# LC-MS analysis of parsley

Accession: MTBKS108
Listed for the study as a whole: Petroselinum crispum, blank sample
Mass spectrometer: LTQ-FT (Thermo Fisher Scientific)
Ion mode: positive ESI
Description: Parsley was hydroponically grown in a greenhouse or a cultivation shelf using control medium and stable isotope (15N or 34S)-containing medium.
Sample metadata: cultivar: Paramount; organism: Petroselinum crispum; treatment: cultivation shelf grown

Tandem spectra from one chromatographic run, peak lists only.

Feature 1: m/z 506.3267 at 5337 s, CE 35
strong (>30%): 488.2823 365.4421 475.3030
medium (5-30%): 419.2514 291.2416
weak (<5%): 478.8436

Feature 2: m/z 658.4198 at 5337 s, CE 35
strong (>30%): 461.5056 605.4543 640.3757
medium (5-30%): 517.5203 623.3250 307.3279 387.3966 487.2719 479.1899
weak (<5%): 511.0333 373.2355 289.2519 426.5231 443.2737 603.3377 611.2344 492.9753 545.1473 602.4246 597.7309 591.0868 270.9858 269.2314 612.6215

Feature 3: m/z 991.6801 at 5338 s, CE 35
strong (>30%): 496.4006 478.4950
medium (5-30%): 497.4460 479.4688 599.3575 510.3742

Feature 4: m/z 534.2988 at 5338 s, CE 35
strong (>30%): 515.5168 475.3110 516.4594
medium (5-30%): 258.7151 520.9205 194.1692 184.1790 460.8069 195.8614 371.1217 501.3652 249.7894
weak (<5%): 472.5057 519.1263 317.3578 439.3616 348.1913 459.4212 444.7073 175.0515

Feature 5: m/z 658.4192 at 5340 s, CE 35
strong (>30%): 461.4581 605.4974 640.6015
medium (5-30%): 623.3773 517.4642 479.4545 612.1217 449.4357 641.3829 383.3176 563.4991 553.7440
weak (<5%): 439.7062 489.5634 403.2996 348.1788 622.2885 241.1922 600.5552 229.2043 587.2108 400.0946 621.6303 406.7086 596.2774 577.5526 494.4586

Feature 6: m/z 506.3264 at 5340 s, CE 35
strong (>30%): 488.2878 365.4316 475.2278
medium (5-30%): 419.3472
weak (<5%): 445.3398 395.3451 497.5171 327.4042 446.1444

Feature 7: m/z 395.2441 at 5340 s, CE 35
strong (>30%): 377.2635 359.3210
medium (5-30%): 341.3245 147.0217 323.3410 247.1565 386.0976 349.3059
weak (<5%): 366.1394 173.1086 315.1687 215.2690 348.2765 303.1963 317.2797 158.9897 219.1950 287.3453 311.1958 335.3280 338.2456 131.0724 293.2421 238.9846 339.2782 261.2873 279.2100 213.1613

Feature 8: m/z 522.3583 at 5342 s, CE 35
strong (>30%): 184.0710 504.5047

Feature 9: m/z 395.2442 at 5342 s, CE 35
strong (>30%): 377.3390
medium (5-30%): 359.3898 341.2905 147.0605 275.2798 305.3036 261.2015 335.2635
weak (<5%): 291.1227 361.2570 133.1457 380.0365 280.8271 219.0855 329.2447 349.1941 363.2803 273.1531 202.1896 367.1156 233.0516 249.2985 171.1953 223.0695 351.3450 145.1087 213.0835 144.0004

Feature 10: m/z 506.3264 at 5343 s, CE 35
strong (>30%): 488.2536 475.2554 365.4493
medium (5-30%): 419.1113 445.1440
weak (<5%): 462.4113 403.1546 313.3018 489.0208 407.8305 490.9455 333.0692 209.1158 166.8792

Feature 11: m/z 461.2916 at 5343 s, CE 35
strong (>30%): 443.3623 369.4301
medium (5-30%): 193.0620 269.2176 405.4487 207.0160 371.4095 297.0775 249.2476 363.3548 309.3558 274.2188 195.0743 307.3567 359.2766 283.2224 377.0800 289.1263 319.3144 200.9691 374.2251
weak (<5%): 209.1612 320.1489 446.8342 312.3892 263.0690 181.0606

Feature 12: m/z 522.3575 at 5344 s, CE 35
strong (>30%): 183.9893 504.5016
